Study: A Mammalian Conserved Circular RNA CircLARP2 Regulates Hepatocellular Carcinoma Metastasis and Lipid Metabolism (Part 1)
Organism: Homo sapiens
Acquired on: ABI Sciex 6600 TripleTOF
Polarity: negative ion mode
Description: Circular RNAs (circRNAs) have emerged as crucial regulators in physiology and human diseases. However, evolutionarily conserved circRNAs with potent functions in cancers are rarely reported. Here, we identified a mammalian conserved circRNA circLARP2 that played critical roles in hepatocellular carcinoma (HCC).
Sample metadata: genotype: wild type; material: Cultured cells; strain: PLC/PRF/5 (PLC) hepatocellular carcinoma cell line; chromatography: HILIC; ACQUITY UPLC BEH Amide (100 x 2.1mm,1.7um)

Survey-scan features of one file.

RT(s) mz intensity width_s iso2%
19 666.062 1.1e4 5 -
19 666.055 1.9e4 5 9
20 98.949 2.8e4 3 -
20 100.946 7.8e3 3 -
21 489.275 6.5e4 3 -
21 259.955 1.1e4 3 -
23 293.177 1.7e5 3 4
23 337.202 6.4e4 4 -
23 187.006 4.1e4 3 -
23 350.123 1.6e4 3 7
23 422.227 1.1e4 3 -
23 321.210 1.0e4 3 -
23 265.146 6.5e5 3 3
23 309.174 8.0e4 3 -
23 465.302 7.5e4 3 -
23 353.047 1.5e4 4 -
23 382.234 9.3e3 3 -
24 473.282 1.6e5 3 4
24 353.202 7.1e4 3 -
24 425.255 2.5e4 5 -
24 371.057 2.4e4 3 -
24 183.005 9.9e3 5 -
25 397.223 4.8e4 3 -
25 126.905 4.2e4 3 -
25 252.072 1.7e4 3 -
25 354.200 8.7e3 4 -
25 424.176 8.1e3 5 -
25 339.199 1.1e6 3 4
25 325.182 6.3e5 3 6
25 410.163 7.0e3 3 10
26 311.167 3.5e5 3 -
26 441.250 2.5e4 3 -
27 564.344 1.0e6 3 -
27 297.152 5.9e4 3 6
27 485.280 1.5e4 4 -
27 212.004 8.3e3 3 -
27 459.321 7.4e3 5 -
28 68.995 1.2e6 6 -
28 112.985 9.4e5 6 -
28 248.959 3.9e4 5 -
28 204.971 2.0e4 4 -
28 401.884 9.1e3 4 -
29 236.096 2.6e4 6 -
29 154.974 1.3e4 4 -
29 134.864 1.2e4 5 -
29 205.161 1.1e4 4 -
29 273.127 9.1e3 3 -
30 196.009 3.8e4 5 11
30 132.866 9.2e3 4 -
31 374.244 3.1e5 3 3
31 543.297 3.5e4 3 -
31 291.198 1.2e4 4 -
31 417.320 2.1e5 4 -
31 84.951 3.7e4 4 -
31 393.276 3.5e4 4 -
31 277.182 1.2e4 6 -
32 82.954 1.2e5 4 -
32 239.128 6.2e4 3 -
32 389.290 5.8e4 4 -
32 353.047 2.1e4 4 -
32 301.216 1.1e4 4 -
33 367.357 1.8e4 2 -
33 365.265 1.3e4 4 -
33 456.037 1.1e4 2 -
33 138.022 9.5e3 4 -
33 144.045 8.5e3 2 -
33 185.027 8.0e3 4 -
33 255.233 1.7e6 3 1
33 283.263 1.6e6 4 1
33 281.248 7.3e4 3 -
33 180.034 6.1e4 3 -
33 773.526 2.3e4 2 -
33 241.216 2.2e4 2 -
33 433.273 2.0e4 4 -
33 253.217 1.7e4 2 -
33 269.250 1.4e4 3 -
33 613.541 1.3e4 4 -
33 687.585 6.9e3 2 -
34 293.176 7.8e4 4 -
34 227.202 3.4e4 3 -
34 199.169 2.7e4 3 -
34 385.254 2.2e4 2 -
34 747.519 1.8e4 5 -
34 337.233 1.3e4 2 -
35 746.514 1.6e4 4 -
35 744.553 3.7e4 3 -
35 818.590 2.7e4 3 -
35 716.525 2.4e4 3 -
35 742.539 1.8e4 3 -
35 821.565 1.7e4 3 11
35 770.567 1.5e4 3 -
35 844.608 1.2e4 3 -
35 816.573 1.2e4 3 -
35 793.534 1.1e4 3 -
36 790.556 1.8e4 3 -
38 761.583 1.0e4 3 -
39 687.545 2.6e4 3 15
39 764.554 1.6e4 3 -
39 130.060 8.0e3 3 -
40 146.965 7.1e3 20 -
